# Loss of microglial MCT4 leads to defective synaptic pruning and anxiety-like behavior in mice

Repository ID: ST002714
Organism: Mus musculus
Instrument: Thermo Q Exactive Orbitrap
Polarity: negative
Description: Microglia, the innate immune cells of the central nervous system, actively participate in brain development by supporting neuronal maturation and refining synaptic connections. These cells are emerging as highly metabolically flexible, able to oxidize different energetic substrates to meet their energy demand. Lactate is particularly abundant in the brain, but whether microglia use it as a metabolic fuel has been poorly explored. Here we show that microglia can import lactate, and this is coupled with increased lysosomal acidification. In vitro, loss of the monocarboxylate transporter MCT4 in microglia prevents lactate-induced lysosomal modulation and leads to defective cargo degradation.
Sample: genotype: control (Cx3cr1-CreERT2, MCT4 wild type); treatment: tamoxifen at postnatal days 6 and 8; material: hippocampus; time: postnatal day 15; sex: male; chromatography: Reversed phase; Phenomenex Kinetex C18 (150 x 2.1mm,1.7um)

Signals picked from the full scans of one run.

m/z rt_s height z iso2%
235.953 250 5.1e3 - -
192.077 250 4.0e3 - -
151.039 250 3.9e3 - -
105.044 251 3.6e4 - -
130.040 251 2.9e4 - -
118.039 251 2.2e4 - -
131.035 251 1.1e4 - -
256.846 251 4.6e3 - -
214.939 252 1.7e4 - -
118.950 252 1.3e4 - -
108.055 252 8.0e3 - -
300.912 252 5.7e3 - -
184.915 252 5.1e3 - -
157.920 252 4.8e3 - -
255.960 252 4.5e3 - -
222.014 252 4.5e3 - -
153.021 252 3.7e3 - -
83.049 252 3.6e3 - -
178.971 252 3.5e4 - -
138.909 252 8.7e3 - -
177.982 252 7.9e3 - -
198.930 252 5.4e3 - -
242.941 252 5.0e3 - -
223.019 253 1.3e4 - -
178.978 253 1.3e4 - -
136.961 253 1.2e4 - -
200.954 253 1.1e4 - -
121.050 253 1.0e4 - -
161.889 253 9.1e3 - -
149.045 253 8.1e3 - -
147.066 253 7.1e3 - -
230.955 253 7.1e3 - -
158.943 253 6.2e3 - -
260.975 253 6.1e3 - -
278.931 253 5.7e3 - -
291.007 253 5.2e3 - -
258.986 253 5.1e3 - -
189.077 253 5.1e3 - -
258.942 253 4.9e3 - -
180.951 253 4.6e3 - -
107.037 253 4.3e3 - -
76.957 253 4.2e3 - -
82.028 253 9.8e4 - -
166.992 253 5.2e4 - -
162.959 253 4.9e4 - -
164.956 253 3.8e4 - -
181.008 253 3.6e4 - -
152.977 253 3.6e4 - -
156.920 253 3.4e4 - -
190.954 253 3.3e4 - -
204.970 253 3.3e4 - -
156.954 253 3.0e4 - -
132.055 253 2.9e4 - -
184.949 253 2.8e4 - -
240.945 253 2.7e4 - -
188.938 253 2.7e4 - -
218.949 253 2.6e4 - -
198.965 253 2.5e4 - -
232.965 253 2.3e4 - -
209.003 253 1.8e4 - -
182.987 253 1.7e4 - -
178.902 253 1.6e4 - -
246.981 253 1.5e4 - -
200.944 253 1.4e4 - -
194.988 253 1.3e4 - -
196.928 253 1.3e4 - -
164.963 253 1.3e4 - -
220.913 253 1.3e4 - -
146.965 253 1.3e4 - -
122.966 253 1.2e4 - -
142.974 253 1.2e4 - -
144.922 253 1.1e4 - -
163.966 253 9.9e3 - -
166.956 253 8.7e3 - -
259.853 253 8.7e3 - -
168.972 253 8.5e3 - -
369.021 253 8.3e3 - -
206.897 253 8.2e3 - -
164.977 253 8.0e3 - -
74.960 253 7.6e3 - -
150.961 253 7.2e3 - -
175.061 253 6.8e3 - -
186.938 253 6.8e3 - -
200.910 253 6.7e3 - -
181.875 253 6.4e3 - -
276.991 253 6.4e3 - -
314.927 253 6.4e3 - -
256.926 253 5.5e3 - -
138.997 253 5.3e3 - -
224.915 253 4.4e3 - -
183.875 253 4.3e3 - -
186.876 253 4.1e3 - -
254.960 254 3.9e4 - -
228.931 254 1.9e4 - -
142.995 254 1.4e4 - -
184.874 254 1.1e4 - -
116.971 254 8.9e3 - -
270.942 254 7.2e3 - -
234.981 254 5.7e3 - -
262.927 254 5.4e3 - -
276.942 254 5.2e3 - -
262.976 254 4.7e3 - -
248.996 254 4.6e3 - -
268.924 254 4.2e3 - -
248.960 254 4.1e3 - -
264.915 254 4.0e3 - -
174.933 254 3.9e3 - -
154.011 254 3.7e3 - -
182.874 254 7.3e3 - -
256.957 254 5.8e3 - -
272.958 254 4.8e3 - -
322.948 254 4.3e3 - -
262.852 255 1.2e4 - -
260.852 255 8.4e3 - -
102.955 255 8.0e3 - -
129.004 255 7.6e3 - -
274.906 255 6.0e3 - -
264.854 255 5.7e3 - -
178.876 255 5.7e3 - -
246.960 255 4.9e3 - -
136.039 255 4.2e3 - -
95.023 255 5.5e4 - -
122.034 255 5.4e4 - -
128.979 255 9.0e3 - -
244.970 255 8.8e3 - -
236.886 255 6.3e3 - -
258.852 255 4.8e3 - -
222.926 255 4.6e3 - -
322.873 255 4.3e3 - -
168.026 256 9.5e3 - -
196.022 256 6.3e3 - -
236.921 256 5.6e3 - -
254.906 256 5.6e3 - -
207.998 256 5.5e3 - -
180.925 256 4.5e3 - -
104.024 256 1.0e4 - -
161.889 256 9.1e3 - -
128.958 256 6.0e3 - -
244.874 256 5.3e3 - -
154.927 257 4.9e3 - -
188.887 257 3.8e3 - -
256.853 257 7.4e3 - -
176.928 257 4.2e3 - -
180.874 257 3.8e3 - -
98.023 258 8.9e4 - -
100.998 258 4.9e4 - -
99.990 258 9.7e3 - -
80.000 258 4.5e3 - -
261.853 259 5.8e3 - -
145.097 259 3.6e3 - -
242.867 260 4.6e3 - -
86.023 261 1.0e5 - -
98.023 261 9.9e4 - -
154.994 261 3.7e3 - -
165.040 261 3.7e3 - -
135.030 261 1.2e4 - -
142.981 261 6.4e3 - -
98.972 261 3.9e3 - -
154.927 261 3.8e3 - -
115.002 264 5.3e3 - -
269.860 264 3.9e3 - -
123.030 264 3.7e3 - -
342.797 265 3.9e3 - -
82.016 265 3.9e3 - -
116.924 267 1.9e4 - -
134.895 267 4.8e3 - -
161.889 267 8.0e3 - -
95.979 268 1.0e5 - -
91.029 268 9.4e4 - -
103.013 268 7.7e4 - -
96.959 268 7.7e4 - -
142.981 268 6.6e3 - -
115.002 268 6.6e3 - -
272.860 268 5.8e3 - -
256.865 268 5.7e3 - -
144.976 268 5.5e3 - -
254.864 268 4.5e3 - -
116.923 268 9.3e3 - -
83.026 268 4.8e3 - -
227.004 268 4.3e3 - -
177.077 268 3.7e3 - -
100.998 269 4.4e4 - -
87.026 269 3.7e3 - -
182.056 270 4.4e3 - -
149.034 270 3.7e3 - -
80.000 270 5.3e3 - -
184.072 270 3.8e3 - -
147.048 273 3.9e3 - -
95.983 273 3.8e3 - -
161.889 273 5.6e3 - -
256.957 273 3.7e3 - -
113.034 275 6.3e4 - -
145.061 275 4.0e3 - -
137.023 275 3.7e3 - -
115.002 275 6.6e3 - -
123.038 277 3.8e3 - -
91.029 278 9.3e4 - -
96.959 278 7.9e4 - -
116.923 278 8.0e3 - -
161.889 278 5.7e3 - -
